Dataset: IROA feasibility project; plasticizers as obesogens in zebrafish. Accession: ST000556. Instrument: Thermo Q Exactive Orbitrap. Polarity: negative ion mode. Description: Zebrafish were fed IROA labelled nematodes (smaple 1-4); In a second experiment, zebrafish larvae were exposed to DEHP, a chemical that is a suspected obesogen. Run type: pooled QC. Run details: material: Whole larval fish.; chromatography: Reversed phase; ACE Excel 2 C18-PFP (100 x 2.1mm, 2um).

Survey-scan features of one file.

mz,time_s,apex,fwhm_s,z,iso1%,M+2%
183.043,1021,1.2e5,3,-,-,-
173.046,1021,1.2e5,3,-,-,-
163.063,1021,1.1e5,2,-,-,-
83.024,1021,8.7e6,3,1,3,-
131.036,1021,7.8e6,3,1,6,1
106.041,1021,4.5e6,4,1,6,-
92.025,1021,4.3e6,4,1,4,-
90.009,1021,3.6e6,5,1,5,-
116.025,1021,3.1e6,5,-,-,-
117.021,1021,2.9e6,4,1,6,8
122.036,1021,1.9e6,3,1,5,1
133.052,1021,1.3e6,3,1,6,1
130.028,1021,1.1e6,4,-,-,-
119.049,1021,1.0e6,6,1,6,25
130.041,1021,7.1e5,5,-,-,-
104.025,1021,6.6e5,5,-,-,-
134.036,1021,6.5e5,3,1,5,-
158.047,1021,6.2e5,3,-,-,-
121.028,1021,6.2e5,5,-,-,-
99.019,1021,6.1e5,3,-,-,-
157.051,1021,5.6e5,5,1,4,27
93.009,1021,4.7e5,5,-,-,-
156.032,1021,4.5e5,4,-,-,-
119.036,1021,4.4e5,3,1,8,20
80.001,1021,4.0e5,6,-,-,-
132.020,1021,3.6e5,3,-,-,-
132.056,1021,3.3e5,5,-,-,-
135.031,1021,3.1e5,2,-,-,-
129.033,1021,2.7e5,5,-,-,-
107.025,1021,2.5e5,5,-,-,-
146.047,1021,2.4e5,3,1,6,-
108.056,1021,2.2e5,3,1,4,-
147.068,1021,2.1e5,3,-,-,-
159.031,1021,2.0e5,3,-,-,-
93.033,1021,1.9e5,5,-,-,-
109.041,1021,1.8e5,4,-,-,-
104.013,1021,1.7e5,5,-,-,-
123.020,1021,1.2e5,9,-,-,-
82.040,1021,1.1e5,2,-,-,-
80.025,1021,1.1e5,4,-,-,-
160.039,1021,1.1e5,3,-,-,-
154.028,1021,1.1e5,5,-,-,-
97.040,1021,1.0e5,3,-,-,-
148.051,1021,1.0e5,3,-,-,-
157.040,1021,9.9e4,3,-,-,-
118.041,1021,1.6e6,5,-,-,-
145.052,1021,1.2e6,4,1,7,1
105.033,1021,1.1e6,5,-,-,-
143.036,1021,8.7e5,4,1,5,13
108.020,1021,8.3e5,4,-,-,-
172.063,1021,5.9e5,3,-,-,-
120.044,1021,4.9e5,3,1,5,-
82.017,1021,4.6e5,5,-,-,-
95.025,1021,4.1e5,4,-,-,-
155.036,1021,3.5e5,5,-,-,-
132.044,1021,2.7e5,4,-,-,-
109.028,1021,2.0e5,3,-,-,-
79.017,1021,2.0e5,1,-,-,-
128.013,1021,2.0e5,4,1,7,13
114.010,1021,1.9e5,4,1,11,-
128.025,1021,1.8e5,5,-,-,-
182.047,1021,1.8e5,4,-,-,-
158.060,1021,1.5e5,5,-,-,-
96.032,1021,1.4e5,3,-,-,-
168.032,1021,1.2e5,4,-,-,-
129.021,1021,1.2e5,3,-,-,-
94.041,1021,1.1e5,3,-,-,-
171.056,1021,1.1e5,3,-,-,-
109.004,1021,1.0e5,6,-,-,-
144.044,1022,8.0e5,5,1,5,-
142.041,1022,1.6e5,5,-,-,-
169.052,1022,1.3e5,4,1,9,-
140.025,1022,1.3e5,5,-,-,-
156.044,1022,1.0e5,4,-,-,-
88.006,1022,1.6e5,2,-,-,-
79.029,1023,3.2e5,2,-,-,-
115.030,1023,1.6e5,6,-,-,-
124.028,1023,1.8e5,6,-,-,-
119.044,1023,1.0e5,6,-,-,-
91.030,1023,5.4e5,6,-,-,-
79.017,1023,1.8e5,5,-,-,-
120.020,1023,1.5e6,7,1,5,-
89.014,1023,1.0e6,6,-,-,-
103.017,1023,6.4e5,6,1,5,-
117.033,1023,2.9e5,6,-,-,-
88.006,1023,1.9e5,4,-,-,-
79.029,1024,3.7e5,4,1,5,1
111.020,1024,2.2e5,6,-,-,-
78.022,1024,1.8e5,6,-,-,-
97.004,1026,2.4e5,7,1,3,-
